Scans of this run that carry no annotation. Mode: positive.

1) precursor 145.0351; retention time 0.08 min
(122.0191,100)
(121.9660,13)
(84.9597,10)
(97.0076,8)
(126.9555,4)
(104.0084,2)
(103.9553,1)
(62.9293,1)

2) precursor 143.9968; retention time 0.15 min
(84.9597,100)
(122.0191,66)
(120.0235,27)
(102.9702,20)
(97.0076,11)
(121.9661,8)
(120.9807,5)
(102.9483,4)
(78.9972,2)
(84.9375,2)
(102.0132,2)
(71.9523,1)
(60.9868,1)
(143.9969,1)

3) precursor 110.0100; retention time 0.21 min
(105.0032,100)
(100.0243,58)
(86.9927,42)
(68.9824,27)
(82.0138,14)
(87.0040,10)
(106.0038,8)
(101.0252,5)
(87.9934,4)
(69.9833,2)
(83.0146,2)
(96.0092,2)

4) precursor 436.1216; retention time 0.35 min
(436.1214,100)
(324.1084,7)
(120.9982,7)
(219.8841,7)
(148.9901,7)
(90.8875,6)

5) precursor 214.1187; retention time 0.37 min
(214.1202,100)
(82.0653,90)
(196.1083,60)
(70.0654,21)
(114.0663,21)
(55.0547,17)
(101.0599,14)
(115.0500,12)
(125.0710,8)
(128.0818,7)
(87.0441,7)
(84.0808,7)
(72.0810,6)
(100.0757,6)
(168.0652,6)
(155.0814,5)
(123.0919,5)
(195.1118,5)
(83.0494,4)
(153.1011,4)
(96.0444,3)
(84.9597,3)
(179.0815,3)
(95.0603,3)
(140.0706,3)
(83.0686,3)
(140.0341,2)
(96.0554,2)

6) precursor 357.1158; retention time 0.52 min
(357.1147,100)
(84.0809,12)
(70.0655,12)
(130.0865,7)
(154.1637,6)
(86.0966,6)
(296.1306,5)
(273.8901,5)
(57.9504,5)
(64.0753,4)
(50.0007,4)

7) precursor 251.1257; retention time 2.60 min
(251.1250,100)
(150.1278,7)
(159.9931,7)
(60.0434,5)
(80.0599,5)

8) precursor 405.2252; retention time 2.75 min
(405.2273,100)
(387.2168,11)
(310.1434,6)
(183.7936,6)
(120.8573,6)

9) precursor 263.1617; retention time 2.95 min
(263.1605,100)
(70.0654,22)
(240.0610,6)
(91.0817,4)
(109.1102,3)

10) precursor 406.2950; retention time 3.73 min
(406.2983,100)
(388.2852,20)
(400.2588,7)
(159.1167,7)
(201.1733,6)
(63.0026,5)

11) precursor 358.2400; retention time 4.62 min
(358.2429,100)
(95.0856,9)
(109.1010,8)
(93.0698,7)
(81.0697,7)
(135.1161,7)
(161.1325,7)
(107.0856,6)
(81.9243,6)
(55.9806,6)
(95.8673,5)
(80.9368,5)

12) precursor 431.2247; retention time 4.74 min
(431.2244,100)
(95.0854,4)
(288.2517,3)
(325.1711,3)
(357.2787,3)
(297.3329,3)
(159.1165,3)
(133.1017,3)
(174.1565,3)
(68.9980,2)

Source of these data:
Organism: Rattus
Mass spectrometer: Q Exactive
Preparation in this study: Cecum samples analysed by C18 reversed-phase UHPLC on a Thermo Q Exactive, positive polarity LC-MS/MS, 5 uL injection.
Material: cecum
Method: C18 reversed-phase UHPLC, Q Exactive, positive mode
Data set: SEED - Rat Cecum
Repository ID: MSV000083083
